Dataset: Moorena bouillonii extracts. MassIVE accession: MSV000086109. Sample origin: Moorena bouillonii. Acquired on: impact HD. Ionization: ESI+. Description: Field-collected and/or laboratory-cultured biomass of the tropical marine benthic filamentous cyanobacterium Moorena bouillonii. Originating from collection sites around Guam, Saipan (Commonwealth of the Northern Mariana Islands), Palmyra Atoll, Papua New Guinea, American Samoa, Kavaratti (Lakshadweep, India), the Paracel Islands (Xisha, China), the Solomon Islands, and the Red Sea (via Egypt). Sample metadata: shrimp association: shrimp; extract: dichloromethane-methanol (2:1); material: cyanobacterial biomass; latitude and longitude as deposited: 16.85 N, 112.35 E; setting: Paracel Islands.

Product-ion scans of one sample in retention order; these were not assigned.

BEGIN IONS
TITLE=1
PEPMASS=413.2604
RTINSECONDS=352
413.260 999
301.130 653
188.996 198
302.134 105
170.985 96
411.334 30
105.042 26
147.095 17
109.073 15
95.055 14
319.137 13
END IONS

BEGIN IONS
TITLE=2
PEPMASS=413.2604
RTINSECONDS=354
413.260 999
301.130 619
188.996 251
170.985 80
302.132 70
190.002 18
145.077 14
END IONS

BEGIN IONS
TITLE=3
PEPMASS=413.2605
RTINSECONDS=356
413.260 999
301.129 580
188.997 227
302.136 80
170.984 61
189.999 25
319.140 22
109.071 15
81.038 15
105.042 14
303.135 14
135.092 12
END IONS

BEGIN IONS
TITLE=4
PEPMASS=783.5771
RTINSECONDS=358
393.291 999
413.260 634
394.296 238
414.263 153
301.132 51
395.299 40
451.348 34
781.519 28
391.275 27
709.446 26
391.316 25
415.266 22
170.133 22
END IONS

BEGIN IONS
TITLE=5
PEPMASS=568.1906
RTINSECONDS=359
237.064 999
299.050 802
355.061 637
223.047 355
284.998 298
225.026 284
281.039 246
300.051 241
238.065 193
356.061 187
357.061 147
167.034 133
301.047 126
359.020 126
END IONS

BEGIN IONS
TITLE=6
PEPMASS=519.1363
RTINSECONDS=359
299.051 999
191.085 398
149.022 319
281.039 306
167.035 261
300.050 260
344.967 212
398.275 179
225.025 163
282.039 119
147.043 117
301.049 109
283.024 88
415.028 87
END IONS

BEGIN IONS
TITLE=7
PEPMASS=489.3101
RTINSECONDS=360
377.180 999
321.115 759
265.049 426
378.184 229
433.245 161
322.117 151
266.053 64
413.296 49
434.248 41
379.185 41
189.011 28
231.119 22
487.368 21
489.313 21
END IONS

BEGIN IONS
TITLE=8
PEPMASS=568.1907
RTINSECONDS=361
237.064 999
299.051 833
355.061 626
223.048 355
284.998 330
356.062 254
225.028 250
238.065 249
300.052 236
281.040 232
357.061 154
301.050 131
359.021 131
149.021 119
END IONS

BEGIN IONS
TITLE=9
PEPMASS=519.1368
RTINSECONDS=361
299.051 999
191.085 928
167.034 372
281.040 310
300.051 294
149.021 271
398.276 246
344.968 193
301.049 190
147.042 148
225.028 142
283.021 141
192.089 127
415.030 121
END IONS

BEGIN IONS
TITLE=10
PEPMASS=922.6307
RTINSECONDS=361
922.631 999
688.452 592
919.600 257
920.609 236
641.294 236
451.348 227
689.457 212
489.322 172
592.428 168
904.620 159
491.341 156
467.344 144
473.333 118
642.299 108
END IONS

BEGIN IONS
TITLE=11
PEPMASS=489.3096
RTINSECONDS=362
377.180 999
321.115 748
265.049 442
378.184 252
433.244 165
322.118 148
266.052 56
434.247 42
379.186 34
189.012 24
323.121 21
147.094 21
END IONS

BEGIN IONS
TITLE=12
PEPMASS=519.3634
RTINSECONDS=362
519.363 999
191.085 455
299.050 138
398.275 72
487.338 68
300.050 47
167.035 44
149.021 43
192.089 41
235.079 39
281.040 39
400.276 32
301.049 30
399.278 29
END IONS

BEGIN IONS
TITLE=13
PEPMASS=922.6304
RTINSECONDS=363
922.630 999
688.452 639
919.598 303
920.605 262
689.456 255
919.648 254
641.295 222
592.430 217
904.616 204
489.325 192
473.329 161
640.285 158
451.347 153
491.342 147
END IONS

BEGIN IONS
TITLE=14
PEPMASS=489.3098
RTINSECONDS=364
377.180 999
321.115 779
265.049 433
378.184 260
433.245 161
322.118 147
266.052 59
434.249 54
379.187 35
189.012 32
END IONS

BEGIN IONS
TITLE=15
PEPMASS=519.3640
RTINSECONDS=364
519.363 999
191.086 401
398.274 98
487.339 63
192.089 61
235.078 50
225.092 42
400.274 39
399.280 36
213.143 29
516.535 29
299.049 28
517.379 24
105.041 22
END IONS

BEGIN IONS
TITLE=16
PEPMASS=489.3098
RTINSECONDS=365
377.180 999
321.115 761
265.049 463
378.184 244
433.244 159
322.118 150
266.052 63
434.249 47
379.186 34
189.012 29
147.094 21
END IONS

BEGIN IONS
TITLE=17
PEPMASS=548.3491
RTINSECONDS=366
377.180 999
511.292 572
433.245 411
321.114 375
378.183 239
489.309 132
434.248 128
265.049 95
512.295 80
322.119 70
490.313 44
379.186 32
END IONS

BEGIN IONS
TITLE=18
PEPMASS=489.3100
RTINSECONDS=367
377.181 999
321.115 791
265.049 482
378.184 265
433.245 158
322.119 157
266.053 68
434.248 45
379.187 40
489.310 23
189.013 23
147.094 22
323.122 20
END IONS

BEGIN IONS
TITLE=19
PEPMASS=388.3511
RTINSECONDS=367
105.041 999
388.350 558
122.070 238
106.045 91
284.283 50
149.000 42
103.024 30
95.055 24
85.069 23
END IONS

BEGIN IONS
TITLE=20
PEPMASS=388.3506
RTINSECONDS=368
105.041 999
388.350 434
122.070 220
106.045 95
284.282 53
103.025 38
149.001 26
123.074 22
END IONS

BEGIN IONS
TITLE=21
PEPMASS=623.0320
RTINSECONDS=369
623.033 999
540.004 918
477.986 356
558.017 275
475.991 197
393.964 189
455.984 166
415.968 125
413.971 113
331.945 95
541.008 80
351.951 73
289.931 69
457.978 53
END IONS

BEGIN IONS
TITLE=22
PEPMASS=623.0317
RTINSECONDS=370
623.031 999
540.004 867
477.985 331
558.016 277
393.963 209
475.990 182
455.982 181
415.967 121
413.972 112
331.943 91
541.007 90
351.953 82
289.932 67
457.979 51
END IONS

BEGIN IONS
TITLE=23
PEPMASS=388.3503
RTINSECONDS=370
105.041 999
388.351 470
122.070 231
106.044 86
284.283 66
149.001 65
103.026 22
95.057 22
79.022 22
END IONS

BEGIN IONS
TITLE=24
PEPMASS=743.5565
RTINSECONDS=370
489.326 999
490.330 292
743.556 227
376.239 207
461.324 66
491.334 43
377.244 38
451.347 37
311.247 34
741.569 29
574.407 27
462.325 27
420.207 25
END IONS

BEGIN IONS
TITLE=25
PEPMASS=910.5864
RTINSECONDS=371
910.587 999
907.639 208
874.609 163
908.638 150
906.636 149
451.351 128
473.329 104
875.613 101
876.609 82
907.543 68
629.235 50
360.245 49
452.349 43
908.544 40
END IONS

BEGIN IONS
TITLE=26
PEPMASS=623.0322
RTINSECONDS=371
623.032 999
540.004 934
477.986 392
558.016 294
475.991 212
393.965 206
455.983 174
413.971 136
415.966 117
541.007 109
331.944 103
351.952 84
457.978 56
289.931 53
END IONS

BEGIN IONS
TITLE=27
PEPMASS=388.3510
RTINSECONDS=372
105.042 999
388.350 457
122.070 206
106.045 69
284.282 57
103.025 30
149.001 27
123.073 24
END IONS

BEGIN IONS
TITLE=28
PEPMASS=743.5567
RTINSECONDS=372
489.326 999
490.330 309
743.556 294
376.238 188
461.323 91
491.333 62
311.248 47
377.243 43
574.409 38
741.538 32
451.349 29
462.328 24
420.208 22
END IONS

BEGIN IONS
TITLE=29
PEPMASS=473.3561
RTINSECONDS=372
193.101 999
470.433 193
394.362 145
471.435 103
237.096 84
440.383 80
456.383 78
194.105 76
400.315 75
473.353 67
470.369 62
471.376 60
235.078 47
457.388 33
END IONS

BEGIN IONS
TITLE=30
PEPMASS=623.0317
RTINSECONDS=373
623.031 999
540.004 974
477.986 374
558.016 303
475.991 219
393.964 206
455.983 197
413.970 148
415.966 135
331.945 129
541.006 102
351.952 94
289.932 64
457.978 54
END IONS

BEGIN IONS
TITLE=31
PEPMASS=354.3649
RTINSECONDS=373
354.365 999
284.283 330
285.286 55
88.045 21
102.062 20
158.131 16
116.079 11
172.149 7
END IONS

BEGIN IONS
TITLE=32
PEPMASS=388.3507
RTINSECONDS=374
105.041 999
388.352 538
122.070 259
106.045 94
284.281 87
148.999 84
123.072 61
225.032 57
386.261 56
103.024 54
81.037 39
123.091 34
225.110 31
93.041 30
END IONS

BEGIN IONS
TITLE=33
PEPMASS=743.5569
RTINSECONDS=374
489.327 999
743.557 937
461.321 303
490.329 283
376.238 177
574.407 162
398.276 154
311.247 150
741.558 80
462.326 80
420.205 77
473.329 62
399.280 55
434.252 53
END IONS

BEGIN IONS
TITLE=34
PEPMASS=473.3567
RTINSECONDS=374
193.101 999
394.362 322
470.434 248
235.080 168
194.103 163
237.094 118
471.438 115
470.372 101
471.374 99
473.353 90
191.086 69
395.370 61
471.342 56
95.056 55
END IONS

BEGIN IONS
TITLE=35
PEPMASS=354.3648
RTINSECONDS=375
354.365 999
284.283 366
285.286 67
102.062 22
88.045 19
158.132 15
116.080 11
144.116 8
END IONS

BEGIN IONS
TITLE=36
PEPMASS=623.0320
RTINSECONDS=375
623.031 999
540.004 881
477.985 309
558.014 272
475.989 203
393.962 174
455.983 159
415.967 123
413.972 109
541.008 92
331.944 86
351.951 59
289.931 52
457.980 48
END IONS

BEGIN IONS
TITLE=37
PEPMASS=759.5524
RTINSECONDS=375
195.080 999
459.315 752
308.173 623
505.323 464
464.292 316
460.318 189
506.325 164
757.572 160
759.553 149
477.325 122
196.086 103
299.050 98
309.176 89
461.296 85
END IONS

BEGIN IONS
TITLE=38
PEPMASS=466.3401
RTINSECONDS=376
213.143 999
105.041 848
148.052 698
165.106 631
412.352 623
413.354 207
463.347 144
214.146 123
149.056 96
130.041 91
109.073 91
225.026 85
198.130 81
464.346 80
END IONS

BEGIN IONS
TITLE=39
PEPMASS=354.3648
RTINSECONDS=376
354.365 999
284.283 373
285.286 68
102.062 18
88.044 17
158.132 15
172.149 9
144.115 8
END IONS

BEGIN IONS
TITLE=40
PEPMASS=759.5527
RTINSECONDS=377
195.080 999
308.173 686
459.316 596
505.322 416
464.295 333
460.318 188
506.326 131
757.572 118
309.174 112
465.295 96
196.083 85
446.282 79
299.051 78
757.696 75
END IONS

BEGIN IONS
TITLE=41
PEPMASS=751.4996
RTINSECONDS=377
751.500 999
495.290 702
451.348 375
354.365 222
496.294 202
170.134 129
748.570 115
132.077 108
295.226 107
313.239 94
749.638 90
748.633 89
452.348 83
749.577 74
END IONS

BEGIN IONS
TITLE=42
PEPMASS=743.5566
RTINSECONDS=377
743.556 999
398.275 579
461.321 268
400.274 246
434.254 212
311.247 180
632.406 173
574.406 163
436.250 146
399.279 141
489.326 126
451.348 97
706.480 93
741.555 88
END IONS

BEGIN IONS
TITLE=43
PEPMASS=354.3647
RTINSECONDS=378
354.364 999
284.283 392
285.286 71
88.044 21
102.062 19
158.132 14
172.149 10
144.115 10
116.079 8
END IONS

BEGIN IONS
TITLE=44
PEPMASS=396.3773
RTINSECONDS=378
378.365 999
379.370 278
396.378 242
394.341 208
109.073 156
97.072 97
354.365 95
182.135 95
95.055 85
123.091 81
380.373 80
81.038 79
71.052 73
83.054 72
END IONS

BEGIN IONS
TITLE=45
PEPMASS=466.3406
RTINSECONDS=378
213.143 999
105.041 683
148.052 619
412.353 583
165.106 515
413.357 150
214.145 136
95.055 103
463.339 87
464.357 77
109.073 76
109.038 67
149.056 67
106.045 65
END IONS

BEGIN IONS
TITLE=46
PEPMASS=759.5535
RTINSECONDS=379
195.080 999
459.314 776
308.173 772
757.568 676
434.253 571
757.699 474
756.566 442
299.051 436
473.328 383
464.294 373
239.080 343
359.019 337
505.325 314
756.684 298
END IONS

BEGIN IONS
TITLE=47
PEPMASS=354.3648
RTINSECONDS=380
354.365 999
284.283 388
285.286 68
88.045 25
102.062 22
158.132 16
172.149 11
286.289 10
116.080 9
144.114 9
END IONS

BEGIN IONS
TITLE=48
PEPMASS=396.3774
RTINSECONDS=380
378.365 999
379.367 227
396.375 222
95.055 152
394.343 149
83.054 111
97.072 111
109.073 95
123.091 95
354.364 79
111.088 76
81.038 74
137.108 70
182.134 70
END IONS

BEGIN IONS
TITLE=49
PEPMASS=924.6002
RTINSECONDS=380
924.601 999
922.589 167
888.622 137
473.332 95
451.349 82
889.626 75
890.626 47
360.244 34
317.210 31
886.611 30
452.352 29
921.612 28
891.623 25
505.322 24
END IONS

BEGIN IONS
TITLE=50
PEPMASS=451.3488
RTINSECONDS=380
182.134 999
200.147 698
384.260 591
267.231 566
86.065 444
132.077 421
448.351 347
318.212 346
320.248 311
394.361 311
313.239 298
295.226 284
449.352 241
183.137 229
END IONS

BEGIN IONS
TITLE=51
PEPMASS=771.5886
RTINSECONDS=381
771.589 999
473.333 247
769.565 175
360.245 170
768.558 130
489.327 102
474.333 73
491.344 69
451.349 56
490.330 47
132.078 43
317.209 33
467.341 32
769.646 31
END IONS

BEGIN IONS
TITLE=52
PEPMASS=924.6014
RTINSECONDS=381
924.601 999
888.625 168
473.331 103
889.628 86
890.625 67
451.348 66
922.585 64
360.243 43
317.211 32
891.629 28
474.334 28
452.350 24
775.540 16
438.270 15
END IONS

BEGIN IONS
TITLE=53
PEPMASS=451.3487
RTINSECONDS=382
182.134 999
200.146 588
267.230 501
384.259 454
86.065 266
132.077 236
313.238 228
320.248 226
295.226 226
394.361 198
398.276 175
451.349 170
183.137 135
386.259 125
END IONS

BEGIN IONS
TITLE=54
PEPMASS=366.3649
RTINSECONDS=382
284.283 999
366.365 261
285.286 230
199.947 32
286.290 26
88.045 25
END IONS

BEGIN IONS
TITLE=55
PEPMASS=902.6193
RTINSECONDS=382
451.349 999
452.352 288
295.227 135
313.238 123
433.337 92
320.248 67
267.230 57
182.134 47
338.260 44
453.355 38
434.341 25
86.065 24
200.147 24
296.230 23
END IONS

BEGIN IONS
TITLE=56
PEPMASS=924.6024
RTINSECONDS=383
924.602 999
888.625 174
473.332 118
889.628 89
890.625 74
451.348 54
360.244 53
317.209 33
891.628 31
474.336 30
452.352 24
922.590 18
775.541 18
438.270 17
END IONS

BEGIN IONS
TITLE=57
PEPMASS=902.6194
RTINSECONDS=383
451.349 999
452.352 273
295.227 130
313.238 122
433.337 92
320.249 61
267.230 53
338.260 47
182.135 46
453.355 38
86.065 24
296.230 24
314.241 24
434.341 24
END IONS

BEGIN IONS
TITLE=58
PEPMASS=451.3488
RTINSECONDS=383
182.134 999
200.146 522
267.230 397
384.259 342
132.077 240
295.226 211
86.065 205
313.238 189
320.248 164
398.278 156
183.137 127
451.349 126
386.257 98
338.259 91
END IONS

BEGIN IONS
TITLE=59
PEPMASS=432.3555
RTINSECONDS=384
378.366 999
379.369 305
432.353 105
396.378 101
97.071 68
182.134 64
196.150 59
83.053 59
109.073 57
111.089 48
380.375 38
398.280 35
95.055 32
88.081 30
END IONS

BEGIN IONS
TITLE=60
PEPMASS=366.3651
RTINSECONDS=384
284.283 999
366.366 253
285.286 167
199.949 22
END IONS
